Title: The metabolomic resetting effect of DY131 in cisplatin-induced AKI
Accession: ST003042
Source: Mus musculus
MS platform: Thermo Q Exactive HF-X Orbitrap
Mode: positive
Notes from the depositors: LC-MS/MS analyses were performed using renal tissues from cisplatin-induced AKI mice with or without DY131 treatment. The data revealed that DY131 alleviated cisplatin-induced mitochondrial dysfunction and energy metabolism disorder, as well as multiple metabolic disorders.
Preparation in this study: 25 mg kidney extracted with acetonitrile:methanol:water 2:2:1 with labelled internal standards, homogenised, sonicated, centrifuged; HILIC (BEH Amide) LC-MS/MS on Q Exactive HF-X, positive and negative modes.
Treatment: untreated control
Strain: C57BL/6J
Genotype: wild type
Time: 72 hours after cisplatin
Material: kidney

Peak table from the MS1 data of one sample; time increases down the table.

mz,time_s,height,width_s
235.1,229,3.7e4,7
299.1,229,3.2e4,7
177.1,229,1.2e5,10
220.0,229,9.1e4,13
163.1,229,7.8e4,9
194.2,229,6.5e4,15
272.1,229,4.9e4,6
195.0,229,4.0e4,6
255.1,229,3.3e4,6
792.6,230,2.6e5,15
452.3,230,1.8e5,4
267.1,230,1.4e5,6
173.1,230,5.2e4,8
228.1,230,4.7e4,10
818.6,230,3.9e4,6
310.2,231,1.9e5,5
807.6,231,1.9e5,14
388.3,231,1.9e5,4
113.1,231,1.2e5,12
88.1,231,8.1e4,9
135.6,231,8.1e4,8
225.1,231,7.5e4,15
783.6,231,6.6e4,10
386.3,231,6.0e4,5
217.2,231,6.0e4,6
317.3,231,5.2e4,4
240.2,231,3.4e4,6
295.1,231,3.2e4,6
157.1,231,2.7e4,6
288.2,232,2.6e5,4
248.2,232,2.1e5,4
180.0,232,3.2e4,7
244.1,232,3.0e4,6
172.1,232,2.6e4,6
227.2,232,2.4e4,6
175.1,233,1.7e5,4
384.3,233,9.9e4,4
174.1,233,6.9e4,5
134.0,233,5.9e4,5
252.2,233,4.5e4,8
322.2,233,4.4e4,7
193.1,234,7.3e4,6
266.1,234,7.3e4,3
237.2,234,6.3e4,9
152.1,234,5.9e4,7
184.1,234,5.5e4,5
265.1,234,5.3e4,7
116.1,236,2.6e5,5
170.1,236,1.9e5,5
782.6,236,1.6e5,13
90.0,236,8.3e4,26
556.1,237,2.6e5,5
560.2,237,1.7e5,8
160.1,237,1.7e5,6
690.2,237,1.6e5,4
309.0,237,1.3e5,10
94.0,237,1.2e5,5
188.1,237,1.1e5,5
183.1,237,7.5e4,11
212.1,237,7.2e4,24
81.0,237,5.1e4,22
408.1,238,1.9e5,5
556.6,238,1.8e5,4
422.1,238,1.7e5,5
379.1,238,1.5e5,5
759.6,239,7.7e4,10
200.1,239,7.0e4,17
332.1,240,3.1e5,11
214.1,240,2.4e5,27
101.1,240,2.1e5,62
575.1,240,1.5e5,9
308.0,240,1.5e5,11
226.2,241,2.0e5,27
252.1,241,1.3e5,5
211.0,241,9.6e4,6
288.3,241,9.5e4,18
140.1,241,8.3e4,26
193.1,242,9.9e4,5
124.1,242,9.5e4,47
213.1,242,5.2e4,6
310.2,242,5.1e4,11
402.1,243,2.8e4,5
177.1,244,1.3e5,18
108.1,244,1.1e5,33
184.0,244,3.8e4,15
236.1,244,3.1e4,25
237.2,245,6.0e4,13
176.1,245,5.9e4,19
272.1,245,5.2e4,26
80.0,245,4.0e4,25
228.1,245,3.6e4,33
234.2,245,2.8e4,9
197.1,245,2.8e4,9
276.1,246,6.3e4,9
239.0,246,3.2e4,10
341.2,246,3.1e4,4
148.0,248,1.1e5,10
200.1,249,2.4e5,7
126.1,249,2.4e5,27
198.1,249,1.1e5,5
225.0,249,7.5e4,24
191.0,249,6.7e4,5
169.1,250,2.6e5,62
135.6,250,6.2e4,10
299.1,250,5.5e4,35
95.1,250,5.3e4,16
122.5,250,4.4e4,13
133.1,250,4.4e4,20
209.2,250,3.9e4,18
219.1,250,2.7e4,4
202.1,251,9.2e4,5
162.1,251,6.9e4,14
204.1,251,1.9e4,6
190.0,252,3.1e5,4
220.1,252,1.3e5,4
287.1,252,9.7e4,5
160.1,252,8.7e4,9
252.2,252,7.7e4,19
925.5,252,4.8e4,4
359.1,252,2.2e4,34
131.1,252,2.2e5,4
221.1,252,6.6e4,10
233.1,252,3.5e4,7
142.1,253,2.6e5,31
257.1,253,4.0e4,5
273.0,253,3.8e4,6
85.1,253,3.8e4,16
226.2,255,1.3e5,6
193.1,255,1.0e5,20
162.1,255,9.8e4,11
203.1,255,5.1e4,4
271.1,256,1.6e5,13
175.0,256,8.9e4,17
180.1,256,7.0e4,14
285.1,256,7.0e4,9
242.1,256,4.3e4,19
191.1,256,2.7e4,13
135.6,257,4.5e4,4
179.1,257,3.3e4,33
782.6,258,2.1e5,8
758.6,258,1.5e5,8
786.6,258,6.3e4,12
283.1,258,4.3e4,11
835.6,258,4.2e4,9
191.2,258,2.0e4,7
150.1,259,1.7e5,5
230.1,259,6.0e4,7
157.1,259,5.6e4,30
184.1,260,2.5e5,6
570.3,260,2.3e5,5
83.1,260,2.0e5,35
256.1,260,1.9e5,13
226.2,260,1.2e5,4
259.1,260,9.8e4,6
818.6,260,7.3e4,9
355.1,261,2.1e5,7
279.2,261,5.8e4,12
237.2,261,4.7e4,15
234.0,261,4.5e4,8
197.1,261,3.8e4,7
263.1,262,7.0e4,10
117.1,262,5.7e4,8
309.2,262,3.5e4,11
303.1,263,1.4e5,8
174.1,263,1.2e5,5
339.1,263,2.0e4,11
322.2,263,1.8e4,13
645.3,264,1.5e5,4
638.3,264,9.9e4,5
374.3,264,9.7e4,3
662.3,264,5.2e4,4
335.2,264,4.3e4,10
200.1,264,2.4e4,10
621.3,265,3.4e5,5
603.3,265,1.3e5,5
226.2,265,1.3e5,11
313.2,265,1.0e5,7
117.1,265,1.0e5,6
643.3,265,8.1e4,4
288.2,265,7.8e4,13
258.1,265,7.0e4,17
522.3,265,4.9e4,4
109.1,265,4.7e4,21
659.3,265,4.1e4,4
782.6,265,3.3e5,6
758.6,265,2.3e5,3
118.1,265,1.8e5,12
496.3,265,1.7e5,4
86.1,265,1.7e5,8
151.1,265,1.4e5,9
760.6,265,1.1e5,4
734.6,265,7.9e4,4
810.6,265,7.2e4,9
143.1,265,6.4e4,25
270.1,265,3.1e4,5
91.1,265,2.3e4,17
196.0,266,2.9e5,45
88.1,266,2.5e5,5
202.1,266,2.5e5,21
185.1,266,9.4e4,8
